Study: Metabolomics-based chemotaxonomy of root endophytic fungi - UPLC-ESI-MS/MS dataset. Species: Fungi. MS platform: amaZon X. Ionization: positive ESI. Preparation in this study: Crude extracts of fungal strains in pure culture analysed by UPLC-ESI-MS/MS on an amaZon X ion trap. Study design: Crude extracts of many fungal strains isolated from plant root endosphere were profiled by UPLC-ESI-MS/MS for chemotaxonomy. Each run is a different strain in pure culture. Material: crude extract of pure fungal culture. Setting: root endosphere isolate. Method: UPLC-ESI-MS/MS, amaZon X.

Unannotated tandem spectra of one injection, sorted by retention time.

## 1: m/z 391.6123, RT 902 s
149.092 291
171.110 277
195.131 309
211.172 227
227.138 357
253.084 254
260.041 241
265.096 378
266.128 636
267.143 999
271.031 268
291.119 311
308.207 261
320.985 224
321.283 544
334.180 356
335.290 295
346.211 431
348.410 223
359.178 236
373.260 570
375.257 328

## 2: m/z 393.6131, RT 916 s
199.142 91
211.139 84
213.136 49
223.123 32
225.184 30
227.202 37
241.178 31
251.186 90
265.155 33
267.162 201
268.142 999
269.200 334
270.162 46
309.172 60
323.194 45
335.262 116
336.208 42
375.267 39

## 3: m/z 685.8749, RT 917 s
196.116 254
356.776 327
392.334 257
417.178 398
452.273 188
461.178 294
465.209 290
482.178 390
483.335 186
495.548 196
515.304 362
518.334 334
572.241 213
599.209 220
605.053 190
615.491 314
640.217 999
640.333 289
641.165 499
669.397 169
683.205 234
683.554 222

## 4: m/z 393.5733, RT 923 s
199.134 84
211.136 91
213.137 31
251.177 65
265.166 35
267.172 170
268.162 999
269.167 336
270.141 62
283.291 37
291.152 34
309.210 51
323.212 37
335.253 148
336.215 31
375.271 40

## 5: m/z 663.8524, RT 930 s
495.284 112
496.237 66
551.283 573
552.290 250
553.323 56
607.338 999
608.264 361
609.333 46

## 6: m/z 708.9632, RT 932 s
607.310 168
608.315 100
609.338 33
663.376 999
664.356 380
665.369 86

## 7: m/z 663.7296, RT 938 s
495.264 167
496.267 40
549.430 41
551.308 617
552.297 234
607.313 999
608.293 382
609.289 56

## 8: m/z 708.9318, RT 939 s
607.349 274
608.357 90
609.336 42
663.393 999
663.746 71
664.341 484
665.300 72

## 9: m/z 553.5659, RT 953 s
270.231 134
312.737 33
313.151 999
314.178 185
315.155 66
327.240 58
354.299 149
535.288 36

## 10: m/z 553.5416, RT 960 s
179.116 35
229.072 364
230.068 38
270.257 43
297.247 39
298.257 56
311.340 36
313.142 96
327.200 79
347.217 37
349.325 37
354.193 31
397.235 999
398.242 234
399.286 55
466.375 36
534.437 41
535.431 47
551.469 617

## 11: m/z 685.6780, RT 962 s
196.122 124
214.185 57
365.208 102
603.338 39
617.400 55
639.445 36
639.760 40
640.301 999
641.307 281
647.352 32
665.348 30
677.945 40
680.422 63
680.869 45
681.433 67
682.039 53
682.372 91
682.741 86
683.383 376

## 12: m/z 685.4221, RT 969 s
196.051 67
425.397 35
438.709 42
477.328 49
515.463 36
527.229 42
568.290 33
598.243 41
612.318 51
617.454 42
639.664 104
640.260 999
641.277 443
658.803 34
667.177 35
668.577 48
671.342 57
682.372 35
682.831 86
683.086 94
683.395 385
